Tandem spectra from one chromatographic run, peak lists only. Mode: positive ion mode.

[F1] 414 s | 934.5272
104.9964	10
121.0272	10
158.0697	10
184.0723	100
185.0767	16
189.8790	10
211.0964	10
222.0852	9
313.2704	13
340.2917	17
368.3567	9
496.3422	10
497.3398	17
507.3831	10
518.3206	13
546.3616	10
586.2841	10
603.3682	14
611.3091	10
651.4016	10
659.2993	12
778.4588	11
898.4995	22
900.5036	10
915.5295	10
930.5269	18
931.5235	17
932.5099	13

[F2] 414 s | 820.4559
73.0264	7
86.0986	10
125.0043	7
134.0706	7
184.0731	100
239.2346	8
300.1931	7
326.1698	7
438.2212	8
450.3802	8
459.2432	9
480.3025	10
486.2587	8
501.2585	8
504.2938	8
517.3522	8
556.1895	8
587.3049	8
718.4281	8
739.3251	7
771.3042	11
784.4379	7
802.4408	10
802.4899	11
816.4930	8
817.4930	8
818.4572	9
820.4670	25

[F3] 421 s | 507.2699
68.9124	11
80.9758	11
93.0677	9
97.1050	8
109.1033	9
125.0025	15
140.0670	7
151.0737	8
176.9953	16
181.1427	8
184.0732	100
195.0027	34
207.0666	9
241.1039	8
258.1066	8
269.0390	10
313.2695	25
314.2894	9
314.3175	9
322.1006	10
339.2914	12
390.1487	9
413.5002	8
415.1389	8
415.2256	8
433.2348	8
489.2509	8
507.2641	31

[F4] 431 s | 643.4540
114.8921	4
125.0027	8
128.0406	4
132.0802	3
146.9850	4
166.0631	5
184.0742	74
185.0775	8
219.1045	4
222.9878	4
241.0701	4
288.9521	4
308.0655	4
315.1746	4
317.2092	100
317.2885	4
318.0431	4
318.2107	14
335.2564	4
339.1999	4
349.2347	78
350.2412	20
353.0153	4
393.2647	4
478.3180	7
478.3485	4
520.3195	4
585.2958	4

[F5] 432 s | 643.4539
103.9420	4
111.0638	4
123.0475	4
146.9802	5
163.8446	5
172.1948	4
184.0739	51
185.0765	8
209.1170	5
244.1353	5
246.0585	4
250.1351	4
259.3256	4
281.2429	4
284.8748	6
302.0800	4
305.2253	5
317.2091	41
318.2148	12
319.1922	4
347.2539	4
349.2348	100
350.2389	28
351.2513	8
463.0865	5
492.2518	4
595.2856	4
627.8499	4

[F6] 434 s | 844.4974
81.0832	5
104.1204	5
125.0599	4
131.0337	4
138.0960	4
159.0734	4
171.0802	4
184.0731	100
185.0810	6
223.0918	4
285.1667	5
345.0238	5
350.2421	4
364.2571	11
373.2312	4
389.2307	5
436.2802	6
461.3171	4
469.3441	5
487.5089	4
591.4118	4
788.4406	4
824.4534	5
824.5617	5
826.4924	5
829.5467	5
830.4697	5
844.4971	16

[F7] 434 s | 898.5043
104.1082	11
119.0888	5
148.0715	5
158.9607	4
184.0740	100
185.0762	13
186.0825	5
340.1195	4
420.2377	4
496.3359	10
503.1741	5
602.3357	14
628.2813	4
632.3877	4
697.4948	4
717.4110	5
728.4799	4
864.4917	6
865.4871	5
867.5347	4
878.5175	6
878.5603	6
882.5200	5
883.5123	6
884.5205	9
894.5665	10
896.5153	7
898.5027	24

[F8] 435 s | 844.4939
104.1170	7
123.0430	8
153.0592	7
184.0729	100
185.0785	11
193.1028	6
230.0541	7
247.0947	6
249.1080	7
253.0976	7
279.2561	7
313.2746	11
337.3354	8
341.2948	9
384.1219	6
393.4421	8
395.1987	7
474.7425	8
479.3577	7
619.3960	8
651.4515	9
683.4473	7
685.4747	7
690.3366	7
774.4729	7
814.5630	6
828.4967	7
844.4995	19

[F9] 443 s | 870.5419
104.1075	11
109.0680	11
158.1096	6
175.0732	7
184.0731	100
185.0746	9
225.0912	6
264.0684	6
340.1265	6
341.3022	6
395.2142	9
407.1824	6
412.3207	6
464.3101	7
487.2782	6
517.2540	6
809.4716	6
811.4168	7
832.4880	7
834.5209	6
835.4935	6
852.5340	8
853.5379	6
854.4890	7
867.5137	6
867.6505	6
868.5294	6
870.5383	25

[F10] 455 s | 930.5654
104.1083	4
184.0739	100
184.1113	8
185.0788	8
203.1129	5
279.0670	4
306.0838	4
319.2343	5
341.0772	4
341.3051	10
342.3082	5
417.1548	5
465.4380	6
524.3807	7
525.3716	6
572.5381	4
580.2454	5
633.3879	5
687.4833	5
878.5698	5
894.5311	5
898.4979	5
910.5455	10
910.6287	5
912.5660	9
916.4970	4
928.5541	19
930.5653	25

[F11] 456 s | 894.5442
86.1005	8
109.1014	6
125.0082	7
131.0884	7
137.0655	6
139.9076	7
184.0732	100
185.0771	19
264.1302	8
328.7204	7
339.2844	7
341.3052	15
441.3145	9
456.2422	7
459.2362	7
508.3207	8
568.2037	7
633.3910	8
710.6337	7
715.3950	8
831.4373	7
835.4719	9
836.4828	9
890.5182	10
890.5739	8
891.5519	8
892.5197	13
894.5414	17

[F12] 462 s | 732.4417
71.9112	8
85.1036	5
111.0135	6
119.0823	5
136.0619	6
183.9817	7
184.0735	100
184.1174	8
185.0783	7
205.1120	6
211.1224	6
262.2338	7
296.1428	6
325.1381	7
335.2497	5
337.2660	5
341.3006	8
345.2302	7
347.2201	9
361.1626	6
363.2471	6
371.2390	6
394.1483	6
405.2980	11
407.2737	11
518.3807	7
730.4176	6
732.4454	13

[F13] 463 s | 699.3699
95.0573	5
99.0486	7
109.1054	5
123.1202	6
155.0083	9
164.9201	5
178.0925	5
184.0740	44
185.0772	14
201.0865	5
248.1770	5
267.2689	5
283.1160	5
310.3089	5
341.3032	8
363.2697	5
374.2383	5
375.2512	7
376.7784	5
377.2671	13
379.2499	8
387.1823	5
395.3180	5
439.3412	100
440.3433	31
441.3455	14
463.3428	5
555.3506	6

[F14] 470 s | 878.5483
89.0581	4
93.9231	6
125.0003	5
135.1199	5
184.0731	100
185.0759	15
185.1046	5
199.0566	6
265.1616	6
319.2425	5
339.2922	11
341.3032	8
370.1024	5
385.1706	5
419.2155	6
527.0657	4
534.2457	4
630.3745	6
645.3858	4
662.3603	5
734.4635	5
744.4256	5
859.4822	5
860.5451	8
874.5497	5
875.5416	5
876.5421	7
878.5400	14

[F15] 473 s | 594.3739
95.0863	7
155.0121	8
156.0965	9
166.0732	9
167.1457	9
167.1894	7
184.0730	14
185.0778	8
189.0690	8
190.1091	8
195.7831	8
197.0813	12
251.1009	8
280.2700	8
293.1774	8
299.2516	8
305.2078	7
310.3058	8
321.2372	17
322.2552	8
341.3036	100
342.3099	22
355.2220	9
389.2735	8
395.3209	9
422.2754	8
436.3587	9
505.2313	8

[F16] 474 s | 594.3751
85.0980	9
95.0873	10
99.1231	9
146.9800	9
155.0080	9
175.0785	11
179.1087	13
184.0733	26
184.1029	10
211.0962	9
242.0369	10
245.0739	12
266.1397	10
292.3000	11
308.1176	10
327.2259	9
341.3049	100
342.3075	25
364.2590	11
407.0781	10
415.3697	10
418.3121	10
427.7686	12
435.3517	12
478.3231	9
482.3082	11
517.2495	11
592.3494	13

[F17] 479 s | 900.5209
155.0131	4
159.0784	4
184.0741	100
185.0743	9
235.1349	4
244.1040	4
274.8192	5
277.1539	4
341.2962	5
419.8789	4
445.2145	4
523.3625	7
527.3529	4
576.3105	4
597.3480	4
702.3943	4
804.6083	4
879.5543	4
880.5804	4
881.5663	5
882.5102	4
886.4896	4
894.5807	4
896.5629	11
897.5485	5
898.5267	9
898.5703	10
900.5173	8

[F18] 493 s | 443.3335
86.1022	8
95.0825	6
106.0664	6
121.0556	5
124.9977	5
145.1088	5
147.0235	5
151.0781	6
159.1938	6
172.1321	5
184.0777	11
185.0856	6
187.0247	7
202.0178	5
202.0404	6
213.0474	5
229.1956	7
238.0365	5
257.2076	5
274.2265	6
278.1311	6
281.1194	5
305.2459	7
315.1993	5
369.1507	5
385.1939	6
407.3351	5
443.3345	100

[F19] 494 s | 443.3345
81.0725	11
85.0285	11
104.1063	21
119.0932	13
124.9978	20
129.0707	11
133.1034	9
135.0022	11
135.0437	9
140.0676	11
157.0643	9
170.1041	12
184.0744	14
185.0750	10
215.1068	14
261.1568	9
284.1272	12
287.1104	9
295.2270	9
301.0653	9
307.2534	11
312.3299	9
335.2105	9
340.3104	9
365.2049	11
389.3290	10
413.8728	9
443.3322	100

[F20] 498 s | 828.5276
86.0978	6
104.1071	4
124.9244	4
133.1034	4
184.0737	100
185.0775	4
223.2402	4
261.0988	4
283.1696	4
313.2730	5
331.2478	4
341.2950	5
371.1777	4
399.2531	5
421.2938	5
479.3316	4
533.3180	4
551.3294	4
590.3246	6
643.4463	4
645.4188	4
645.4945	4
653.4749	4
667.4428	4
747.0094	4
811.5059	5
814.5916	5
828.5370	20

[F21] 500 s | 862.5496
88.8894	4
105.1085	5
110.9738	5
140.0676	4
164.9380	7
166.0607	5
170.8048	6
183.9657	5
184.0738	100
185.0769	14
185.1241	4
239.1851	4
298.2059	4
341.1285	4
492.3754	4
595.0578	4
610.3614	5
648.4578	5
701.4569	5
718.5215	5
721.4688	5
724.6545	5
805.5060	5
824.4962	5
840.5540	5
844.5455	7
858.5387	5
859.5511	5

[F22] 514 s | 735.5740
147.1223	9
184.0725	37
185.0753	8
249.1141	7
251.0473	8
251.1954	7
257.1054	8
269.8789	13
293.2115	8
297.3069	9
307.2878	8
340.7170	8
377.2544	9
379.2801	100
379.8985	8
380.2845	30
381.2914	11
394.3098	8
413.1971	8
421.3546	8
422.3141	8
426.3104	11
434.1732	8
436.2798	8
437.3766	8
533.4324	8
556.4329	9
562.2719	7

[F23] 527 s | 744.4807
109.1033	12
155.0131	12
157.1314	12
166.9942	11
184.0733	100
185.0809	42
197.0786	13
205.1575	12
208.0489	14
228.1916	11
241.2213	15
264.1622	12
278.1675	14
341.0475	12
343.0989	12
344.2745	12
359.2196	15
361.2418	13
379.1977	12
381.7062	12
413.2336	12
457.3081	16
492.2823	12
535.3165	14
602.9971	11
606.5609	12
741.4700	14
744.4886	16

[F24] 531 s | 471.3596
121.0993	11
123.1179	13
131.0860	12
138.1403	17
142.9736	11
162.9019	13
162.9882	13
180.9181	11
184.0688	12
184.0861	15
212.0939	12
219.0603	12
251.0694	14
307.1102	13
310.2743	11
311.2906	12
333.2296	18
335.1446	14
363.1700	13
372.1585	14
413.3346	12
415.3618	12
425.2686	12
427.3084	23
430.2638	14
450.3885	14
469.3172	19
471.3633	100

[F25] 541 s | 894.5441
104.1062	15
130.0639	16
184.0740	100
185.0789	32
186.0772	15
198.9723	14
271.1409	14
281.1893	14
311.2661	17
376.2962	17
377.2608	49
378.2924	15
396.2148	15
450.3590	14
508.5882	14
534.0893	15
537.3906	34
538.4057	28
540.3922	15
599.4421	14
605.1761	14
713.4974	16
771.4863	14
783.4360	14
816.5952	14
834.5461	15
880.5858	16
892.5340	30

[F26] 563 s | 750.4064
87.0417	12
95.0902	14
97.0991	13
161.0626	11
177.0858	15
184.0733	18
200.0842	12
215.1356	12
263.0486	12
275.2840	15
297.2177	11
329.1309	11
353.2429	14
389.2617	14
393.3039	12
405.9038	13
407.2747	12
429.2253	11
473.4135	14
511.0655	14
537.3945	25
585.6390	13
652.2842	14
709.3790	100
710.3813	20
711.3754	86
712.3887	29
747.3837	13

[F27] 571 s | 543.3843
95.0864	26
157.0317	36
167.9666	29
197.1233	23
219.7877	27
249.0264	23
291.2747	26
315.1040	22
318.0431	26
324.1375	25
327.0967	28
329.3006	25
355.1960	25
367.1711	29
422.1427	21
423.2462	21
428.7356	27
432.3363	31
447.7432	31
459.2784	54
477.3730	25
520.7549	34
539.6301	22
540.2991	29
540.3947	100
541.3047	22
541.3939	57
541.5330	29

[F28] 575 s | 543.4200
123.0430	13
157.1190	12
159.0359	16
162.9401	10
175.1155	11
221.1898	13
240.9621	12
241.1473	10
263.0392	11
265.8288	11
276.2713	11
303.3735	15
311.3013	15
312.2982	11
313.2720	15
313.3529	16
327.0681	10
333.0883	13
334.2757	10
347.3242	13
415.2405	15
473.4702	11
485.2468	13
540.3555	22
540.3879	27
540.8640	10
541.3882	13
543.4241	100

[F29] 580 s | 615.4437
81.0724	9
89.0637	8
159.0434	9
177.1159	12
197.0842	8
203.1297	10
218.9986	9
227.1389	9
233.1518	9
237.1480	8
253.1368	8
267.1527	8
281.1427	8
293.1674	8
293.2083	8
311.2977	8
312.2926	12
313.2930	15
357.1243	8
461.3469	8
478.4920	8
495.0693	9
497.3586	8
521.2223	8
577.3420	8
579.4359	8
613.3304	17
615.4451	100

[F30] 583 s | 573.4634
105.0026	10
112.0906	10
121.0644	13
121.9255	15
133.0231	12
133.0864	11
143.0189	12
144.0238	11
146.9971	9
189.1348	10
195.1024	11
226.1036	10
240.9622	11
245.0805	10
292.2358	9
293.2119	11
311.1471	10
330.1635	10
349.1011	12
381.3338	12
411.1031	11
441.7573	12
464.3707	9
514.2211	10
538.3613	13
570.5182	10
571.4177	100
571.5302	14

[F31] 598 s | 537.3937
91.0026	13
116.0798	12
117.0714	12
155.0305	12
165.0529	13
187.9938	14
254.1436	12
255.1745	12
263.1101	16
269.0274	13
282.2759	34
283.2532	13
283.2893	17
296.9679	14
299.2964	13
311.1119	13
311.1820	13
311.2884	16
371.1575	23
373.3369	14
426.8046	13
439.1497	13
453.8038	12
471.3833	14
479.3621	15
501.4322	19
535.3318	27
537.3926	100

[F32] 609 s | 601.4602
79.0520	14
95.0844	14
140.1427	16
166.1041	12
167.1073	11
182.9989	12
222.8572	14
250.0721	14
255.0538	11
261.1115	12
285.9627	11
286.8003	13
293.1266	16
301.2065	14
316.1211	12
343.2279	13
365.7784	17
403.3570	13
452.2805	14
459.2486	16
473.7555	14
487.3770	12
499.3777	12
531.4374	16
598.6169	12
599.3230	12
599.4714	15
601.4613	100

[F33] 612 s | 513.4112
124.0883	8
131.0726	7
135.0022	8
147.0599	7
182.9911	9
193.1197	9
196.0227	8
242.8607	10
267.1888	8
281.2498	7
290.8376	8
307.2953	9
309.8128	9
318.7955	7
323.1760	8
335.2944	7
338.1833	10
343.2187	9
354.8744	8
357.0158	8
371.1628	19
373.1636	7
373.2414	8
413.3798	7
429.2591	9
476.1562	7
511.2777	9
513.4117	100

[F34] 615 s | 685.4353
117.0908	10
127.1516	6
132.1101	7
140.0653	6
147.0020	5
153.1037	5
163.1534	7
170.9686	5
173.1353	6
175.1340	5
177.0861	5
231.0595	5
265.1651	5
291.2174	5
297.3142	5
309.1903	6
327.1794	5
355.1890	5
371.1743	5
387.3197	6
403.3677	5
437.4273	6
467.3099	5
496.3268	5
501.4416	5
608.3989	7
627.3923	5
685.4349	100

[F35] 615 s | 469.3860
93.0717	8
107.0856	8
111.0849	6
116.0521	7
121.0973	6
137.0633	9
140.1570	9
162.9118	7
172.1167	9
179.1022	7
211.0909	8
223.0980	7
236.1048	6
245.1366	8
270.2416	7
273.0529	7
285.2878	7
308.1357	7
355.3014	6
369.7739	6
413.2423	6
427.3338	7
466.3264	7
466.5300	7
467.2411	7
467.2955	8
467.5344	7
469.3859	100

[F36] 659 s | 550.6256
133.0849	12
165.1115	14
185.1131	13
208.8927	12
216.9354	15
232.8908	13
242.8541	14
250.1097	14
251.1230	11
273.1116	13
283.1727	14
284.9115	12
288.2597	12
290.1833	14
301.1719	23
311.1363	12
313.0572	13
343.1357	13
344.9867	11
354.8925	15
365.1361	12
396.1000	12
433.9413	14
509.0275	11
547.3981	12
547.4335	20
548.4624	12
550.6262	100

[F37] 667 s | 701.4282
115.0735	13
125.0979	11
141.1591	12
169.0197	13
183.0718	12
220.1448	11
243.0157	12
261.1757	15
291.9202	12
303.1974	15
308.2475	11
318.0968	16
401.1451	12
408.2631	12
427.2925	12
428.9010	10
469.3448	11
488.0013	15
489.0997	11
489.3635	13
504.7725	12
533.0434	11
583.3912	12
641.0136	11
653.6369	12
698.5830	11
699.6257	11
701.4285	100

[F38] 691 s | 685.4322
80.9508	17
98.0594	18
117.0971	24
123.0386	17
133.0941	14
135.0090	16
163.0009	16
202.8804	23
212.9546	17
219.1163	14
249.0734	18
250.1098	15
280.0173	17
303.1865	16
309.2808	15
318.9264	16
371.1623	14
437.2688	16
455.1682	19
553.3194	22
568.3596	18
607.9226	17
617.5075	16
635.0074	15
639.5336	15
683.3986	16
683.4348	31
685.4323	100

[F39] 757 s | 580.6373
90.9781	26
111.0870	15
118.9762	20
137.0564	15
142.8313	16
148.9826	19
156.0174	14
165.0225	17
184.9891	14
198.1381	17
203.9780	17
241.0304	15
241.2693	15
254.2835	31
282.1607	17
282.3138	100
283.3205	30
296.3281	27
326.3141	14
337.2119	19
339.9771	16
340.1861	14
375.2874	14
429.2593	16
461.2922	20
493.5549	34
510.5607	25
578.4739	14

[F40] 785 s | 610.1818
147.0652	21
216.9264	16
220.9973	15
221.0895	17
239.0927	54
249.0386	16
255.1233	14
266.9970	16
281.0540	20
282.3144	80
283.3186	19
285.0131	40
287.0154	18
299.0661	14
300.0695	21
301.0508	24
335.1006	15
344.9753	18
355.0687	100
356.0732	25
357.0637	33
400.9829	17
415.0261	20
418.9985	15
443.1529	14
489.0468	20
520.5797	22
608.6702	19

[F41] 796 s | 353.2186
91.0576	8
106.0644	5
124.0859	22
134.9489	9
148.0860	100
148.1111	10
149.0890	16
171.0749	6
172.0868	11
173.1246	6
176.1428	5
182.8913	6
185.0320	7
189.1120	6
190.1053	6
197.0842	6
213.1142	5
215.1153	4
229.1505	6
230.1388	51
231.1260	6
231.1394	8
232.1459	6
256.1438	6
272.8818	5
292.1302	5
296.1633	5
336.1534	7

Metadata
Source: Mus musculus
Mass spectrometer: maXis
Sex: female
Genotype: germ free
Health: healthy
Method: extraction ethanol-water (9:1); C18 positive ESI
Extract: ethanol-water (9:1)
Data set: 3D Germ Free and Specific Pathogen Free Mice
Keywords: mouse
Repository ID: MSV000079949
